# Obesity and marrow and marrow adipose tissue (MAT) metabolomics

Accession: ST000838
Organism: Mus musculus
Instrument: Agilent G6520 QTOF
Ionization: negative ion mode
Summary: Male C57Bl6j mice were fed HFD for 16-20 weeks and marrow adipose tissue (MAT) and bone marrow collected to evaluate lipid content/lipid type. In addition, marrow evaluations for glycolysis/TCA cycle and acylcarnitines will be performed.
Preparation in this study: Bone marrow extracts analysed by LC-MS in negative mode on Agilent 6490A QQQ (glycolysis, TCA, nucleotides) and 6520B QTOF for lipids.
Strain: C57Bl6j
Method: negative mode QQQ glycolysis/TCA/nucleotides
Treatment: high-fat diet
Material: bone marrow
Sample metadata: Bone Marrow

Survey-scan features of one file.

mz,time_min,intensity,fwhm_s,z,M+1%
572.483,1.50,1.2e4,6,1,38
554.344,1.80,1.3e4,23,-,-
558.333,1.80,8.5e3,17,1,27
556.324,1.80,7.4e3,32,-,-
761.585,1.91,2.1e4,14,1,52
596.528,1.91,1.3e4,14,1,46
415.307,1.91,1.2e4,17,1,27
840.577,1.93,4.6e4,11,1,49
818.583,1.93,3.7e4,12,1,47
816.565,1.93,3.7e4,11,1,50
844.593,1.93,2.2e4,12,1,44
792.559,1.93,2.1e4,12,1,49
868.606,1.93,1.8e4,11,1,57
804.600,1.93,1.7e4,12,1,46
866.591,1.93,1.5e4,11,1,53
826.598,1.93,1.5e4,11,1,54
802.587,1.93,1.4e4,11,1,51
864.579,1.93,1.4e4,11,1,51
852.614,1.93,1.2e4,11,1,51
790.558,1.93,1.0e4,13,1,53
778.576,1.93,8.8e3,13,1,52
830.604,1.93,7.8e3,13,1,51
536.508,1.95,3.3e4,13,1,37
253.218,1.95,1.2e4,12,1,16
766.540,1.95,9.8e3,14,1,48
699.509,1.95,9.6e3,13,-,-
698.544,1.95,7.1e3,11,-,-
281.250,1.96,5.9e4,13,1,20
255.234,1.96,3.9e4,15,1,20
285.224,1.96,8.3e3,12,1,26
413.283,1.96,6.5e3,9,1,30
279.234,1.98,4.1e4,13,1,20
616.475,1.98,1.4e4,14,1,44
646.616,1.98,6.8e3,13,1,48
697.484,1.98,6.4e3,13,-,-
572.484,2.00,5.3e4,17,1,35
283.265,2.00,2.1e4,17,1,20
429.376,2.00,1.8e4,12,1,35
682.592,2.00,1.3e4,16,1,54
391.261,2.00,1.0e4,17,-,-
59.014,2.00,9.8e3,19,-,-
303.234,2.00,9.8e3,13,1,25
680.578,2.03,7.4e3,15,1,46
241.087,2.10,2.6e4,10,-,-
121.041,2.10,1.6e4,11,1,10
125.036,2.11,8.3e3,24,-,-
258.066,2.15,1.1e4,12,-,-
796.552,2.15,9.9e3,10,-,-
738.542,2.15,7.2e3,9,-,-
275.056,2.18,7.1e3,12,-,-
256.060,2.21,2.2e4,13,-,-
279.043,2.26,3.4e5,11,1,11
277.061,2.26,1.5e5,14,1,13
243.063,2.26,5.9e4,12,1,11
263.046,2.26,1.1e4,13,1,16
302.067,2.26,1.0e4,12,1,16
215.033,2.26,6.8e3,12,-,-
248.974,2.28,2.4e4,12,1,4
111.020,2.30,1.0e5,12,1,6
816.536,2.33,7.3e4,3,-,-
530.304,2.33,4.7e4,5,1,27
264.162,2.33,3.4e4,5,1,19
737.536,2.33,3.3e4,6,-,-
558.333,2.33,2.6e4,4,1,31
780.564,2.33,2.1e4,6,-,-
802.558,2.33,2.0e4,3,1,51
556.319,2.33,2.0e4,3,-,-
828.572,2.33,1.7e4,3,-,-
241.013,2.33,1.5e4,13,1,8
205.036,2.33,1.4e4,11,1,8
332.061,2.33,1.4e4,15,1,16
830.577,2.33,1.2e4,3,1,45
129.020,2.33,1.0e4,11,-,-
806.571,2.33,9.8e3,5,-,-
313.104,2.33,9.7e3,14,-,-
516.324,2.33,7.7e3,6,1,32
754.552,2.34,9.4e3,6,1,41
722.517,2.36,3.8e5,4,1,45
865.507,2.36,3.8e5,5,1,56
841.508,2.36,2.8e5,5,-,-
766.542,2.36,2.8e5,4,1,44
764.527,2.36,2.7e5,4,1,45
750.547,2.36,2.3e5,4,1,45
867.520,2.36,2.1e5,5,1,45
843.522,2.36,1.8e5,5,1,45
748.531,2.36,1.8e5,4,1,45
738.513,2.36,1.7e5,3,1,47
762.513,2.36,1.7e5,4,1,46
869.537,2.36,1.7e5,5,1,48
845.538,2.36,1.7e5,4,1,50
746.516,2.36,1.5e5,4,-,-
788.527,2.36,1.3e5,4,1,48
823.551,2.36,1.1e5,5,1,45
790.542,2.36,1.0e5,4,1,50
698.516,2.36,5.6e4,5,1,44
726.546,2.36,5.6e4,5,1,42
742.542,2.36,4.1e4,5,1,45
786.512,2.36,4.0e4,4,1,52
776.557,2.36,3.6e4,6,1,39
700.530,2.36,3.5e4,5,1,43
554.345,2.36,3.0e4,4,1,32
873.567,2.36,2.8e4,5,1,49
714.512,2.36,2.5e4,5,1,45
761.579,2.36,2.2e4,7,-,-
736.513,2.36,2.1e4,4,-,-
728.559,2.36,2.0e4,5,1,39
716.526,2.36,1.8e4,5,1,36
760.503,2.36,1.4e4,4,-,-
582.376,2.36,1.3e4,4,1,29
810.521,2.36,1.1e4,4,1,63
826.581,2.36,9.2e3,5,-,-
839.506,2.36,8.6e3,5,-,-
819.523,2.38,4.3e5,5,1,47
817.508,2.38,3.9e5,4,1,50
795.523,2.38,3.1e5,5,1,46
821.537,2.38,2.1e5,5,1,45
793.510,2.38,2.1e5,5,1,49
773.536,2.38,1.5e5,8,1,68
771.521,2.39,1.7e5,6,1,59
769.507,2.39,7.7e4,8,1,53
241.084,2.41,2.2e4,9,-,-
134.048,2.41,9.0e3,12,-,-
489.279,2.43,1.5e4,7,1,31
473.287,2.48,1.2e4,7,1,30
513.313,2.48,6.8e3,7,1,37
421.229,2.49,4.6e5,6,1,22
747.521,2.49,2.0e5,7,-,-
465.308,2.49,1.3e5,6,1,30
381.234,2.49,7.2e4,6,1,20
745.506,2.49,4.8e4,7,-,-
425.259,2.49,3.2e4,6,1,22
469.287,2.49,1.5e4,6,1,24
719.489,2.49,8.3e3,8,1,46
321.212,2.49,7.8e3,6,1,20
337.207,2.51,1.2e5,6,1,19
464.316,2.51,5.4e4,9,-,-
307.196,2.51,1.3e4,6,1,16
721.505,2.51,1.1e4,7,-,-
528.311,2.53,2.4e4,8,1,42
367.227,2.53,6.4e3,7,1,26
293.181,2.54,3.6e5,6,1,15
480.311,2.54,1.4e5,8,1,25
353.203,2.54,1.1e5,6,1,19
524.280,2.54,7.7e4,7,1,30
397.228,2.54,4.0e4,6,1,19
462.301,2.54,2.9e4,8,1,30
526.294,2.54,2.0e4,8,1,31
441.254,2.54,1.3e4,7,1,25
309.176,2.56,2.5e5,6,1,15
500.280,2.56,2.2e5,7,1,29
478.296,2.56,1.1e5,7,1,25
436.285,2.56,8.9e4,8,1,24
243.064,2.58,7.7e4,30,1,12
476.280,2.58,5.9e4,7,1,27
279.163,2.58,1.5e4,5,1,18
339.202,2.59,3.3e5,7,1,21
279.041,2.59,1.2e5,37,-,-
452.280,2.59,1.1e5,7,1,24
281.038,2.59,3.9e4,37,1,12
367.358,2.59,2.2e4,8,1,22
583.272,2.59,8.7e3,7,1,36
265.149,2.61,4.8e5,6,1,13
390.269,2.61,3.1e4,7,1,25
509.219,2.61,1.3e4,6,1,40
325.186,2.63,7.9e5,7,1,20
365.344,2.63,6.8e4,7,1,27
339.326,2.63,2.8e4,7,1,25
569.256,2.63,2.5e4,7,1,34
363.328,2.64,3.1e4,8,1,32
388.255,2.64,2.9e4,8,1,28
387.328,2.64,1.1e4,8,-,-
311.170,2.66,7.1e5,7,1,19
555.240,2.68,2.9e4,8,1,28
362.239,2.68,2.8e4,9,-,-
386.246,2.68,1.1e4,10,1,27
361.310,2.68,1.0e4,9,-,-
370.281,2.68,7.8e3,8,1,33
311.295,2.69,7.2e4,8,1,20
337.312,2.69,3.4e4,8,1,26
275.169,2.69,7.2e3,10,1,14
909.552,2.69,6.6e3,10,1,54
885.553,2.71,2.5e5,10,1,49
297.154,2.71,1.8e5,9,1,20
359.297,2.71,7.7e4,8,1,27
357.281,2.71,3.2e4,9,-,-
335.297,2.73,3.6e4,9,1,24
869.557,2.73,1.2e4,12,1,59
541.225,2.73,1.1e4,10,1,29
368.263,2.73,7.6e3,13,-,-
883.537,2.74,5.5e4,11,1,51
333.279,2.74,5.2e4,10,1,22
355.267,2.74,2.2e4,9,1,32
323.170,2.74,7.7e3,11,-,-
881.521,2.74,7.4e3,12,1,58
309.281,2.76,2.4e5,10,1,21
331.266,2.78,5.9e5,10,1,23
327.235,2.79,7.8e5,10,1,24
857.521,2.79,5.4e4,12,1,49
861.551,2.79,2.8e4,12,1,46
372.260,2.79,9.0e3,9,-,-
